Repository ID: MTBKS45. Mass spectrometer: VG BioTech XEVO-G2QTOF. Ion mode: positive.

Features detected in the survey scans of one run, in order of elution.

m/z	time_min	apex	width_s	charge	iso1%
158.002	9.99	3.0e2	1	-	-
141.960	9.99	3.2e2	1	-	-
182.989	10.00	3.1e2	1	-	-
141.956	10.00	3.1e2	1	-	-
186.979	10.01	4.4e2	1	-	-
141.960	10.01	3.2e2	1	-	-
113.021	10.01	2.8e2	1	-	-
182.985	10.02	4.9e2	3	-	-
110.522	10.02	2.9e2	3	-	-
186.957	10.02	5.9e2	3	-	-
112.519	10.03	5.9e2	5	-	-
140.995	10.03	3.4e2	4	-	-
195.994	10.03	4.4e2	2	-	-
143.958	10.03	3.3e2	1	-	-
182.962	10.03	5.3e2	9	-	-
154.968	10.04	2.9e2	1	-	-
110.519	10.04	3.2e2	1	-	-
195.997	10.05	4.0e2	1	-	-
186.959	10.06	3.6e2	1	-	-
112.521	10.06	3.5e2	1	-	-
141.984	10.06	3.2e2	1	-	-
143.959	10.06	2.8e2	1	-	-
126.972	10.06	3.1e2	1	-	-
156.989	10.07	2.8e2	1	-	-
186.984	10.07	6.0e2	1	-	-
113.017	10.09	5.2e2	1	-	-
154.991	10.09	3.3e2	1	-	-
131.534	10.09	3.9e2	3	-	-
186.982	10.09	5.6e2	8	1	17
171.149	10.09	3.4e2	3	-	-
141.987	10.10	2.8e2	1	-	-
223.990	10.10	5.3e2	3	-	-
195.993	10.10	4.0e2	1	-	-
223.986	10.11	3.8e2	1	-	-
130.049	10.11	2.8e2	1	-	-
195.997	10.11	4.5e2	1	-	-
154.988	10.11	3.1e2	1	-	-
171.150	10.12	2.8e2	1	-	-
186.956	10.13	6.2e2	2	-	-
182.983	10.13	3.4e2	2	-	-
366.321	10.13	3.6e2	2	-	-
182.960	10.14	4.5e2	1	-	-
100.511	10.14	3.2e2	1	-	-
175.119	10.15	2.7e2	1	-	-
131.532	10.15	3.5e2	0	-	-
143.961	10.15	2.8e2	2	-	-
182.959	10.16	4.1e2	1	-	-
154.991	10.17	3.2e2	1	-	-
110.521	10.17	4.7e2	0	-	-
100.509	10.17	2.6e2	0	-	-
186.961	10.18	3.5e2	1	-	-
141.984	10.18	3.3e2	2	-	-
141.959	10.19	4.2e2	4	-	-
175.121	10.19	2.7e2	1	-	-
158.003	10.19	2.6e2	1	-	-
186.954	10.19	3.2e2	1	-	-
110.520	10.20	2.9e2	3	-	-
186.958	10.20	3.8e2	3	-	-
140.995	10.23	3.8e2	6	-	-
131.535	10.23	3.2e2	3	-	-
186.978	10.23	2.8e2	3	-	-
129.054	10.24	6.1e2	3	-	-
154.989	10.24	3.1e2	3	-	-
185.117	10.24	4.9e2	1	-	-
297.149	10.24	3.4e2	1	-	-
195.992	10.25	6.1e2	4	-	-
171.148	10.25	3.0e2	1	-	-
186.985	10.25	6.0e2	4	-	-
186.980	10.26	4.1e2	1	-	-
284.914	10.26	3.1e2	1	-	-
186.953	10.26	4.5e2	0	-	-
281.171	10.26	3.2e2	2	-	-
143.958	10.26	4.3e2	2	-	-
186.961	10.27	2.8e2	1	-	-
141.979	10.28	3.0e2	1	-	-
156.991	10.28	2.8e2	1	-	-
171.150	10.28	3.4e2	2	-	-
112.519	10.29	5.8e2	4	-	-
131.533	10.29	3.8e2	2	-	-
140.999	10.29	2.7e2	1	-	-
186.958	10.30	4.0e2	1	-	-
110.520	10.30	3.9e2	1	-	-
113.016	10.31	5.5e2	6	-	-
126.973	10.31	3.5e2	3	-	-
110.521	10.32	4.3e2	1	-	-
100.509	10.32	2.9e2	1	-	-
154.967	10.32	3.6e2	2	-	-
205.196	10.32	3.0e2	1	-	-
195.992	10.33	5.1e2	1	-	-
141.984	10.33	3.2e2	2	-	-
154.989	10.33	2.8e2	2	-	-
171.148	10.33	2.8e2	1	-	-
182.986	10.33	5.6e2	3	-	-
149.987	10.34	3.2e2	1	-	-
186.955	10.35	3.5e2	3	-	-
131.533	10.35	3.4e2	1	-	-
109.522	10.35	3.4e2	1	-	-
141.959	10.35	3.5e2	3	-	-
141.982	10.35	3.2e2	1	-	-
149.987	10.36	2.6e2	2	-	-
149.990	10.36	3.7e2	1	-	-
141.986	10.36	3.1e2	3	-	-
110.520	10.36	2.6e2	1	-	-
201.979	10.36	2.6e2	1	-	-
284.912	10.37	3.2e2	1	-	-
301.137	10.37	2.6e2	1	-	-
317.114	10.37	6.1e2	2	-	-
301.143	10.38	3.0e2	2	-	-
150.024	10.38	2.7e2	1	-	-
113.963	10.38	2.7e2	1	-	-
205.085	10.38	3.7e2	1	-	-
126.970	10.38	3.0e2	1	-	-
113.021	10.39	3.9e2	1	-	-
154.989	10.40	3.9e2	2	-	-
186.959	10.40	3.4e2	2	-	-
195.999	10.40	3.9e2	1	-	-
112.521	10.40	5.0e2	1	-	-
182.985	10.41	4.6e2	1	-	-
301.138	10.41	2.8e2	1	-	-
317.111	10.41	3.8e2	1	-	-
140.994	10.42	3.5e2	1	-	-
175.119	10.42	2.8e2	1	-	-
150.025	10.42	3.9e2	2	-	-
219.990	10.42	2.9e2	1	-	-
143.960	10.42	3.9e2	1	-	-
186.957	10.42	3.4e2	1	-	-
141.959	10.43	3.6e2	1	-	-
276.055	10.43	4.3e2	2	-	-
158.093	10.43	2.7e2	1	-	-
154.966	10.43	3.5e2	3	-	-
150.028	10.43	3.7e2	2	-	-
112.519	10.44	5.9e2	5	-	-
126.973	10.44	2.9e2	2	-	-
131.533	10.44	4.1e2	1	-	-
141.959	10.44	3.1e2	1	-	-
178.989	10.45	2.7e2	2	-	-
279.160	10.46	4.0e2	2	-	-
171.149	10.46	3.1e2	1	-	-
186.956	10.46	3.4e2	1	-	-
158.960	10.46	5.0e2	3	-	-
156.993	10.48	2.8e2	2	-	-
178.991	10.48	3.6e2	2	-	-
131.534	10.49	4.1e2	0	-	-
141.986	10.49	3.7e2	2	-	-
141.961	10.50	3.3e2	1	-	-
153.959	10.50	3.4e2	1	-	-
156.990	10.50	2.9e2	3	-	-
140.994	10.51	5.1e2	4	-	-
126.972	10.51	2.8e2	5	-	-
284.910	10.51	3.7e2	2	-	-
100.510	10.51	2.8e2	1	-	-
224.989	10.52	2.8e2	3	-	-
110.522	10.52	2.9e2	1	-	-
171.150	10.52	3.9e2	2	-	-
137.965	10.54	2.8e2	2	-	-
149.027	10.54	4.4e2	1	-	-
143.960	10.54	3.7e2	1	-	-
182.984	10.54	4.5e2	1	-	-
141.960	10.55	3.1e2	1	-	-
141.985	10.55	4.2e2	1	-	-
158.958	10.55	2.7e2	1	-	-
158.962	10.55	5.6e2	3	-	-
224.992	10.55	2.9e2	1	-	-
178.989	10.56	3.0e2	1	-	-
141.984	10.56	4.7e2	4	-	-
149.987	10.57	3.6e2	3	-	-
186.958	10.57	3.7e2	1	-	-
141.961	10.57	3.0e2	1	-	-
154.991	10.58	2.9e2	1	-	-
167.997	10.58	2.8e2	1	-	-
154.967	10.59	5.3e2	6	-	-
126.971	10.59	3.4e2	3	-	-
224.988	10.59	3.9e2	2	-	-
114.016	10.59	2.8e2	1	-	-
153.960	10.60	3.0e2	2	-	-
149.022	10.60	3.8e2	3	-	-
178.989	10.60	2.8e2	1	-	-
126.975	10.62	3.3e2	3	-	-
141.960	10.62	4.1e2	1	-	-
182.989	10.63	3.6e2	1	-	-
171.149	10.63	3.5e2	4	-	-
167.999	10.63	2.9e2	1	-	-
186.979	10.63	5.8e2	2	-	-
158.965	10.64	4.4e2	1	-	-
156.990	10.64	2.8e2	1	-	-
149.023	10.64	3.3e2	2	-	-
143.960	10.64	3.4e2	4	-	-
186.958	10.65	3.0e2	3	-	-
131.534	10.65	5.7e2	1	-	-
113.017	10.65	6.4e2	3	-	-
140.996	10.65	5.1e2	2	-	-
182.986	10.65	4.1e2	8	-	-
114.018	10.65	3.0e2	2	-	-
132.530	10.66	3.0e2	0	-	-
178.989	10.66	2.9e2	1	-	-
154.966	10.67	5.2e2	2	-	-
224.990	10.67	3.7e2	1	-	-
126.972	10.67	3.5e2	3	-	-
178.992	10.67	3.3e2	2	-	-
284.914	10.67	2.8e2	2	-	-
110.522	10.67	3.0e2	1	-	-
100.509	10.67	3.0e2	1	-	-
141.960	10.67	2.6e2	1	-	-
149.026	10.68	3.2e2	1	-	-
154.967	10.68	4.1e2	1	-	-
114.015	10.68	2.7e2	1	-	-
186.987	10.68	4.4e2	1	-	-
156.989	10.69	2.8e2	1	-	-
195.992	10.69	6.4e2	1	-	-
186.977	10.69	4.6e2	1	-	-
186.960	10.69	2.9e2	1	-	-
182.983	10.69	3.5e2	1	-	-
183.963	10.70	2.8e2	1	-	-
224.992	10.70	3.7e2	2	-	-
101.072	10.70	2.7e2	0	-	-
154.968	10.71	3.8e2	1	-	-
171.150	10.71	3.3e2	3	-	-
182.987	10.71	2.8e2	1	-	-
139.986	10.72	4.5e2	2	-	-
140.996	10.72	3.4e2	2	-	-
186.956	10.72	2.7e2	1	-	-
279.095	10.72	3.3e2	1	-	-
141.959	10.73	3.1e2	1	-	-
131.532	10.73	3.3e2	0	-	-
182.983	10.73	3.2e2	2	-	-
126.972	10.73	3.0e2	2	-	-
223.997	10.73	4.1e2	2	-	-
112.520	10.74	3.5e2	1	-	-
171.149	10.75	3.2e2	2	-	-
141.961	10.76	3.8e2	1	-	-
110.521	10.76	3.6e2	1	-	-
158.961	10.77	5.4e2	5	-	-
111.519	10.78	4.4e2	1	-	-
171.147	10.78	2.9e2	2	-	-
140.995	10.80	2.6e2	2	-	-
186.957	10.80	3.1e2	1	-	-
113.020	10.80	3.0e2	1	-	-
171.150	10.81	4.3e2	1	-	-
131.534	10.81	3.8e2	1	-	-
110.520	10.81	3.7e2	2	-	-
154.990	10.81	2.8e2	3	-	-
113.017	10.82	4.6e2	1	-	-
186.981	10.82	4.3e2	1	-	-
139.986	10.83	5.7e2	1	-	-
223.988	10.84	4.2e2	1	-	-
182.987	10.84	3.3e2	3	-	-
550.435	10.85	4.0e2	3	1	32
112.519	10.85	4.4e2	1	-	-
111.523	10.85	4.3e2	3	-	-
551.431	10.86	2.7e2	2	-	-
550.425	10.86	4.0e2	1	-	-
139.988	10.86	4.1e2	2	-	-
279.094	10.87	3.3e2	1	-	-
223.991	10.88	4.4e2	2	-	-
279.158	10.88	2.9e2	1	-	-
639.292	10.88	4.9e2	1	-	-
214.087	10.88	2.9e2	1	-	-
182.960	10.88	3.2e2	1	-	-
184.991	10.88	3.4e2	1	-	-
655.275	10.88	2.8e2	2	-	-
182.964	10.89	4.2e2	3	-	-
354.281	10.89	3.7e2	1	-	-
354.293	10.89	2.7e2	1	-	-
110.520	10.89	3.4e2	1	-	-
571.610	10.90	4.3e2	1	-	-
223.987	10.90	5.1e2	1	-	-
182.985	10.90	3.4e2	2	-	-
692.638	10.90	4.8e2	1	-	-
187.126	10.90	4.3e2	2	-	-
361.221	10.90	3.2e2	3	-	-
112.518	10.90	2.8e2	2	-	-
207.160	10.90	2.7e2	3	-	-
338.353	10.90	2.9e2	1	-	-
112.122	10.90	2.7e2	1	-	-
482.416	10.90	2.6e2	2	-	-
141.984	10.91	2.7e2	2	-	-
223.991	10.91	5.8e2	2	-	-
329.156	10.91	5.3e2	3	-	-
139.989	10.91	3.8e2	3	-	-
228.198	10.91	2.7e2	1	-	-
200.168	10.91	2.6e2	1	-	-
136.022	10.91	4.0e2	2	-	-
377.325	10.91	3.9e2	1	-	-
361.226	10.91	3.5e2	1	-	-
223.988	10.92	5.6e2	2	-	-
526.427	10.92	4.3e2	1	-	-
219.174	10.92	3.5e2	1	-	-
546.398	10.92	3.2e2	1	-	-
438.374	10.92	2.7e2	1	-	-
219.179	10.93	2.7e2	1	-	-
282.281	10.93	5.6e2	4	-	-
606.246	10.94	3.9e2	1	-	-
612.642	10.94	2.7e2	1	-	-
615.482	10.94	2.6e2	1	-	-
279.160	10.94	5.1e2	3	-	-
111.522	10.94	2.9e2	1	-	-
249.205	10.94	3.9e2	2	-	-
339.343	10.94	2.7e2	2	-	-
199.173	10.95	4.5e2	1	-	-
333.300	10.95	4.2e2	3	-	-
271.191	10.95	2.9e2	2	-	-
284.914	10.95	2.9e2	3	-	-
136.022	10.95	4.5e2	1	-	-
546.401	10.95	3.3e2	3	-	-
615.493	10.95	2.8e2	1	-	-
214.090	10.95	2.6e2	3	-	-
184.987	10.95	3.6e2	2	-	-
219.176	10.96	5.0e2	1	-	-
570.466	10.96	4.9e2	1	-	-
391.297	10.96	3.8e2	1	-	-
502.373	10.96	3.4e2	1	-	-
182.963	10.96	3.1e2	1	-	-
207.164	10.96	3.0e2	1	-	-
352.318	10.96	3.2e2	1	-	-
150.026	10.96	3.2e2	1	-	-
391.283	10.96	5.8e2	3	-	-
228.235	10.96	5.6e2	1	-	-
205.086	10.96	3.8e2	1	-	-
336.332	10.96	3.2e2	1	-	-
199.168	10.96	3.8e2	1	-	-
526.446	10.96	3.3e2	1	-	-
659.508	10.97	3.4e2	1	-	-
644.491	10.97	3.5e2	2	-	-
235.177	10.97	3.4e2	4	-	-
650.379	10.97	3.7e2	1	-	-
336.326	10.98	3.7e2	1	-	-
392.292	10.98	2.8e2	1	-	-
282.276	10.98	5.5e2	2	-	-
600.467	10.98	4.5e2	1	-	-
238.203	10.98	3.2e2	1	-	-
205.084	10.98	3.0e2	1	-	-
198.189	10.98	3.3e2	1	-	-
195.124	10.98	2.9e2	1	-	-
207.160	10.99	4.3e2	2	-	-
251.184	10.99	3.3e2	1	-	-
198.184	10.99	2.9e2	1	-	-
615.485	10.99	4.9e2	3	-	-
199.180	10.99	4.1e2	3	-	-
512.414	10.99	6.1e2	1	-	-
102.091	10.99	3.3e2	2	-	-
485.295	10.99	2.9e2	1	-	-
195.136	10.99	4.1e2	2	-	-
703.546	10.99	3.4e2	2	-	-
338.348	11.00	5.4e2	1	-	-
626.651	11.00	2.6e2	1	-	-
571.461	11.00	5.4e2	2	-	-
181.123	11.00	4.5e2	2	-	-
562.327	11.00	3.1e2	1	-	-
149.933	11.00	3.1e2	3	-	-
282.224	11.00	3.1e2	2	-	-
655.276	11.00	3.5e2	1	1	54
599.410	11.00	2.6e2	1	-	-
378.326	11.00	2.7e2	1	-	-
381.246	11.00	2.7e2	1	-	-
451.364	11.00	3.5e2	1	-	-
465.377	11.01	4.6e2	1	-	-
271.189	11.01	4.1e2	4	-	-
219.178	11.01	3.1e2	1	-	-
142.098	11.01	4.2e2	1	-	-
429.325	11.01	4.4e2	1	-	-
790.577	11.01	3.0e2	2	-	-
445.119	11.01	4.4e2	1	1	44
469.385	11.01	3.4e2	1	1	39
422.362	11.01	2.8e2	0	-	-
236.170	11.01	2.8e2	2	-	-
378.331	11.01	2.7e2	1	-	-
380.337	11.01	5.1e2	2	-	-
207.157	11.01	4.2e2	1	-	-
452.390	11.02	4.0e2	1	-	-
571.470	11.02	4.2e2	1	-	-
509.418	11.02	3.0e2	1	-	-
187.124	11.02	4.6e2	2	-	-
336.311	11.02	2.9e2	1	-	-
502.369	11.02	2.7e2	1	-	-
110.022	11.02	2.6e2	1	-	-
275.258	11.02	3.9e2	0	-	-
320.290	11.02	3.5e2	1	-	-
282.279	11.02	5.5e2	0	-	-
355.289	11.02	3.3e2	1	-	-
273.168	11.02	3.2e2	1	-	-
175.131	11.02	3.1e2	1	-	-
483.412	11.03	5.4e2	2	-	-
394.353	11.03	4.9e2	1	-	-
133.081	11.03	3.8e2	1	-	-
385.290	11.03	2.9e2	2	-	-
279.160	11.03	5.7e2	2	-	-
207.160	11.03	5.2e2	1	-	-
747.567	11.03	4.8e2	6	-	-
509.400	11.03	3.7e2	1	-	-
422.349	11.03	3.0e2	0	-	-
553.428	11.03	2.7e2	1	-	-
398.231	11.03	2.6e2	1	-	-
378.328	11.03	5.5e2	1	-	-
616.486	11.04	4.1e2	1	-	-
679.440	11.04	3.9e2	2	-	-
599.416	11.04	4.4e2	1	-	-
422.361	11.04	2.7e2	1	-	-
619.435	11.04	2.9e2	1	-	-
174.128	11.05	6.2e2	7	-	-
615.406	11.05	4.5e2	1	1	55
